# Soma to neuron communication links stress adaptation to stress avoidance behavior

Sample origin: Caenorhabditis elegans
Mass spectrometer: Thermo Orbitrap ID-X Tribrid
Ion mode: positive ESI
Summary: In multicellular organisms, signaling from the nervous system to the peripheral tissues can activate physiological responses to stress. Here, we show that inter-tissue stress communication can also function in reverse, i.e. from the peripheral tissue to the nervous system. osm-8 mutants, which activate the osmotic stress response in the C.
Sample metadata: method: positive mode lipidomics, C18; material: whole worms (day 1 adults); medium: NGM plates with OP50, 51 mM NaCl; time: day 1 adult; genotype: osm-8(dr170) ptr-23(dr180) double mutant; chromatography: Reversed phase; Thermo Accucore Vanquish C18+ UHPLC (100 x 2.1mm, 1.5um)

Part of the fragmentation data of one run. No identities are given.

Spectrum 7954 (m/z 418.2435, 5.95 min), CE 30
strong (>30%): 306.3039 97.0648 88.1121 74.0964 65.9997 58.9981 52.0365

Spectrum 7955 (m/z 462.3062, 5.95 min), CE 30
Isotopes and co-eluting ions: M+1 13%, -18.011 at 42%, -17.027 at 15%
strong (>30%): 339.2536 323.0581 137.8715 123.0800 102.1275 88.1120 59.0604

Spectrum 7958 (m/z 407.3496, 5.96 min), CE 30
strong (>30%): 407.3503 362.2997 113.0598 97.0647 86.9031

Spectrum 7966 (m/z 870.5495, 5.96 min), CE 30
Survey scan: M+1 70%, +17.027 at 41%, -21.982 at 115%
strong (>30%): 184.0732
weak (<5%): 687.4998 388.7907 185.0764 116.9573

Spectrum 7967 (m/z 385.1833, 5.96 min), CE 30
strong (>30%): 97.0649 88.1119

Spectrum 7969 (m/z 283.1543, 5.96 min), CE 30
strong (>30%): 274.7153 249.8165 242.0795 239.2513 234.0935 216.8455 215.8575 202.0806 191.2271 160.1814 139.1049 123.0805 109.1002 107.0849 104.9387 103.9878 95.0846 80.0042 78.0541 76.0248 63.9257 53.9554

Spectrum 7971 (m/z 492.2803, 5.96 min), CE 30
strong (>30%): 453.3819 389.7125 224.0638 168.0588 102.1278 88.1120 76.9434

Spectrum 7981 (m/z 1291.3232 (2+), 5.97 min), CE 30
strong (>30%): 1291.3315 216.1229
medium (5-30%): 2399.4756 2285.4504 2002.2863 1292.8302 1184.7693 1043.1815 942.6365 768.4726 668.4452 568.3638 499.3026 485.2858 467.3501 385.2699 367.2595 298.2019 285.1814 284.1859 202.1069 184.1694

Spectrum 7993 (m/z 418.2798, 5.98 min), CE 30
strong (>30%): 200.8306 101.0720 88.1119 74.0962 59.0604 52.9681

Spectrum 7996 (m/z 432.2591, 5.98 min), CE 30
strong (>30%): 88.1121
medium (5-30%): 392.0395 263.3019 159.0645

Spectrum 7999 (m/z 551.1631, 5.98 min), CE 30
strong (>30%): 458.0920 405.9183 334.7275 123.1173 109.1275 109.0549 102.0916 59.0603 58.9820

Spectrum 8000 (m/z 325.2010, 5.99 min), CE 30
strong (>30%): 200.2410 123.0811 110.8482 107.0152

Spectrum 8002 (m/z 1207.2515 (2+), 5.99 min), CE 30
strong (>30%): 1207.2571 216.1230
medium (5-30%): 1833.1083 1549.9591 1548.9777 1349.8068 1100.1885 982.5969 958.6121 782.4752 675.4119 581.3814 499.3029 485.2805 367.2610 314.4621 298.2017 285.1818 284.1857 202.1070 166.1927 166.1593

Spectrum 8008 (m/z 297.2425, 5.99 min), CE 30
strong (>30%): 108.1550 97.0648

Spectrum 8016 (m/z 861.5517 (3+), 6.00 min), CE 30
strong (>30%): 861.5536
medium (5-30%): 1200.2472 1151.7382 790.5162 790.1804 768.4678 722.8128 675.4262 674.9209 617.9105 533.3338 485.2877 476.3149 426.2730 367.2597 325.7235 285.1803 284.1842 216.1224 202.1071 184.1693 184.0732

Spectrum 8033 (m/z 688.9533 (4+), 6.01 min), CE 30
strong (>30%): 688.9536
medium (5-30%): 1875.7505 1713.9370 1001.1624 868.5541 859.5542 769.4736 708.9438 653.4503 518.7505 485.2903 476.3167 463.0654 426.2770 375.7674 335.2282 334.7274 325.7192 202.1077

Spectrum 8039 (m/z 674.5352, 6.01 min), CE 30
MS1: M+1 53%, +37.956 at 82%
strong (>30%): 353.2477 184.0732
medium (5-30%): 433.7963 371.2607 335.2369 238.8039

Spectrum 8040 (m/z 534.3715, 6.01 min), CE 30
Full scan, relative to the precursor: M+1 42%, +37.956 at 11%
strong (>30%): 492.8585 489.3020 433.2500 409.4960 387.1781 387.1105 377.1873 102.1271 97.0646 88.1122 59.0603

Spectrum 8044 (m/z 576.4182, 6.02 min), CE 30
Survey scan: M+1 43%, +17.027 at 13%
strong (>30%): 88.1117
medium (5-30%): 448.3819 253.6311 118.1222 84.5039

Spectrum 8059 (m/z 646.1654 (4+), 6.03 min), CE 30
strong (>30%): 646.1699
medium (5-30%): 868.5579 593.1298 592.8868 567.3667 545.0107 506.6661 485.2855 426.2722 285.1821 284.6839 284.1855 255.6285 222.5129 216.1227 202.1076 191.9332

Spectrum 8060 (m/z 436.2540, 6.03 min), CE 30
strong (>30%): 149.0234
medium (5-30%): 167.0333 76.1533 61.5445 52.5196

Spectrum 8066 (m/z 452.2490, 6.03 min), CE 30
strong (>30%): 352.3577 312.3277 238.0647 89.0603

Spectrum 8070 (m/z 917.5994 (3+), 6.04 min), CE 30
strong (>30%): 917.6083
medium (5-30%): 1435.9075 1434.9268 1285.3279 1284.8026 1284.3037 1152.7517 1151.7308 1142.7263 884.5771 759.9937 722.8085 659.4485 618.4148 617.9108 567.8707 517.3541 476.3144 426.2695 385.2689 285.1815 202.1074

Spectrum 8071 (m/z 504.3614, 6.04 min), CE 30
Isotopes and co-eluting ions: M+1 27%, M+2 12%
strong (>30%): 403.2429 347.1752 251.8508 88.1119 59.0604
medium (5-30%): 420.4451 369.8901 177.2275

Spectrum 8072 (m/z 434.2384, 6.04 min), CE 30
strong (>30%): 385.3773 198.4687 109.0657 89.7424 88.1117 50.7735

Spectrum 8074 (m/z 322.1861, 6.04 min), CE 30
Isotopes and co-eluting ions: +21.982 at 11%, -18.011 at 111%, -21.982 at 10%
strong (>30%): 98.2758 61.1531 60.1675 50.6067

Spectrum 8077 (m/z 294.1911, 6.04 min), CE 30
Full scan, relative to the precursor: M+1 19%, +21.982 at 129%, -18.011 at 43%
strong (>30%): 123.4141 123.0798 118.7989 100.8089 91.3581 72.1256 50.8270

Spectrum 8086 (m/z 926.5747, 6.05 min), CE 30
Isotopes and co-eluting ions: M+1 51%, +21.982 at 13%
strong (>30%): 328.2633
medium (5-30%): 490.1371 184.0728
weak (<5%): 215.2200 111.9581

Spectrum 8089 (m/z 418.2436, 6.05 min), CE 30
strong (>30%): 204.9102 178.8137 102.1276 99.1365 97.0650 88.1119 76.8813

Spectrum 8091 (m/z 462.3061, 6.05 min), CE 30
strong (>30%): 458.9156 233.8002 102.1277 97.0647 88.1120

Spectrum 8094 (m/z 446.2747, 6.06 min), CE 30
strong (>30%): 88.1119 85.7676 74.3340 55.4011
medium (5-30%): 389.5659 230.6172 61.1919

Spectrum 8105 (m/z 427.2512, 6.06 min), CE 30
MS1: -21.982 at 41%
strong (>30%): 427.2512
medium (5-30%): 416.5684 320.6100 281.0675 225.0802 116.2992 88.5958 80.3123

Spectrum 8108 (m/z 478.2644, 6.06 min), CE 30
strong (>30%): 88.1120
medium (5-30%): 102.3237 95.0857 82.7029 74.6305 71.5406 69.3867 65.5863 51.9415

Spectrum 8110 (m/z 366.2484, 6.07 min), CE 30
strong (>30%): 142.4823 140.5086 113.2052 75.5972 59.7530

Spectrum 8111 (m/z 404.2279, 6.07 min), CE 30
strong (>30%): 161.1879 88.1121
medium (5-30%): 103.9760 60.0731

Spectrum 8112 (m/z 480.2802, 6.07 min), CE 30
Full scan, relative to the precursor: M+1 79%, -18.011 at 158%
strong (>30%): 396.2488 296.8582 180.6866 141.9021 96.4650 79.5296

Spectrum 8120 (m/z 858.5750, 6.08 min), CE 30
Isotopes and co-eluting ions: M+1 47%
strong (>30%): 184.0733
weak (<5%): 800.5269 675.4955 242.0013

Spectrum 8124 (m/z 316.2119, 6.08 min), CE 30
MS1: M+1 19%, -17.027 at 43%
strong (>30%): 316.2081 265.0581 119.9295 111.0437

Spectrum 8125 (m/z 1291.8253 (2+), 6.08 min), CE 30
strong (>30%): 1291.8296
medium (5-30%): 1184.7728 1140.7344 1051.6487 1043.1791 768.4711 581.3844 499.3040 485.2914 385.2706 298.2021 285.1812 216.1228 202.1070 184.1693
weak (<5%): 2399.4016 1141.2238 1042.6846 760.0027 467.3468 324.2180 284.1862

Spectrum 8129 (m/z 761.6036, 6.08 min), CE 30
strong (>30%): 184.0731
medium (5-30%): 637.4869 620.5048 337.2531 185.0806 168.0023 89.8771

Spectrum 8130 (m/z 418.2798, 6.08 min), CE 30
strong (>30%): 296.4284 131.6262 124.3975 88.1119 71.4375 59.0603 54.7504

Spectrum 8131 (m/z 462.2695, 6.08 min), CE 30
strong (>30%): 337.7738 124.0250 102.1272 99.0437 97.0646 88.1119 59.0605

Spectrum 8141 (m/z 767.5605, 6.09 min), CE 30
strong (>30%): 184.0732
medium (5-30%): 412.5990 217.2151 175.4929 90.5609

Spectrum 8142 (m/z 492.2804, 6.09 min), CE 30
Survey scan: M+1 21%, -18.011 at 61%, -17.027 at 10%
strong (>30%): 364.1354 289.1757 102.1277 97.0641 65.0705

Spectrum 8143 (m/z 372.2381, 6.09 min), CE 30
strong (>30%): 102.1273 88.1117
medium (5-30%): 314.0628 116.9682

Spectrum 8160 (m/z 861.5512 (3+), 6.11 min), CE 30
strong (>30%): 861.5518 216.1230
medium (5-30%): 1143.2189 1058.6646 828.5264 828.1853 790.5175 768.4622 675.4211 533.3339 517.3570 485.2876 476.8192 476.3200 426.2768 367.2604 298.1997 285.1826 284.1862 202.1082 184.1698 184.0738

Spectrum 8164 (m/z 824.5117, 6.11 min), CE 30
strong (>30%): 184.0732
medium (5-30%): 641.4415 146.9815
weak (<5%): 765.4414 640.4420 222.0887 185.0762 124.9999

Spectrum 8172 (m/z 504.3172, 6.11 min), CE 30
strong (>30%): 458.8091 347.1765 96.8792 88.1122 59.0602

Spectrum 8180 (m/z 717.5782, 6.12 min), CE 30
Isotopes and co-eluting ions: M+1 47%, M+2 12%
strong (>30%): 414.3011
medium (5-30%): 525.3769 339.2690 309.2009 261.8415 201.1644 184.0735

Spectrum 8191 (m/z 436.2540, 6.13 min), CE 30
strong (>30%): 149.0232
medium (5-30%): 430.5182 340.2468 340.0712 227.7728 167.0340 134.9437 99.0437 62.8919 59.9543

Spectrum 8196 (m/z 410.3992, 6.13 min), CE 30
strong (>30%): 242.1928 189.2836 161.1122 121.5190 86.2164 64.4200 52.7729

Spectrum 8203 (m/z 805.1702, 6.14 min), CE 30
strong (>30%): 216.1227 184.0733
medium (5-30%): 285.1802 284.1867 202.1072 186.0787 185.0767 123.1166
weak (<5%): 568.3641 567.8655 533.3314 499.3021 485.2888 391.7434 367.2614 325.7236 298.2046 245.1485 217.1264 166.1595 159.0648 86.0965

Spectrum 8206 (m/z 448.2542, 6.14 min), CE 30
strong (>30%): 88.1117
medium (5-30%): 231.9937 164.8839 150.9048 52.9385

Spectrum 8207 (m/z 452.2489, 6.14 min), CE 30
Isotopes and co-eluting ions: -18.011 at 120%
strong (>30%): 197.1870 153.3229 133.0868 94.5238 74.5945

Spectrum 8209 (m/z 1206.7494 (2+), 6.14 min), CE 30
strong (>30%): 1206.7542 285.1811 216.1228
medium (5-30%): 2116.2930 2115.3059 1833.1417 1208.2556 1100.6826 1100.1956 1065.6602 999.6467 982.5791 817.0135 782.4775 581.3815 499.3040 485.2869 391.7432 367.2599 298.2015 202.1075 166.1595

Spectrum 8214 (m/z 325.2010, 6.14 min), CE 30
strong (>30%): 323.0092 233.1749 178.3038 93.6971

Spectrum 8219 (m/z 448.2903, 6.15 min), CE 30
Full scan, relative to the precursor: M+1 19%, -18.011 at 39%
strong (>30%): 88.1118
medium (5-30%): 282.3605 120.5101 110.4810 104.2287 98.6193 88.3321 60.0800

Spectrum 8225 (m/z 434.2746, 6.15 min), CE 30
strong (>30%): 278.8741 122.1175 88.1117 74.0964 59.0601

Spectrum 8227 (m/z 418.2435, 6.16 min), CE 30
strong (>30%): 366.8806 134.0833 123.0805 97.0646 88.1119

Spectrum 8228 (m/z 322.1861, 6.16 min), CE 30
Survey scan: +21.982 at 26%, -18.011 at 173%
strong (>30%): 271.3347 251.1245 127.8952 101.9988 72.9409

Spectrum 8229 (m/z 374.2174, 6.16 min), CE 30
strong (>30%): 221.8353 192.4387 175.1536 163.4032 115.4777 88.1119 67.7762 65.5333

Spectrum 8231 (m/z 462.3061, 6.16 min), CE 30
strong (>30%): 206.1292 203.1296 102.1274 88.1119 86.9976

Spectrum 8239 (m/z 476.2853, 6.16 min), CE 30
strong (>30%): 347.1777 198.9417 88.1120 59.9559
medium (5-30%): 62.0179
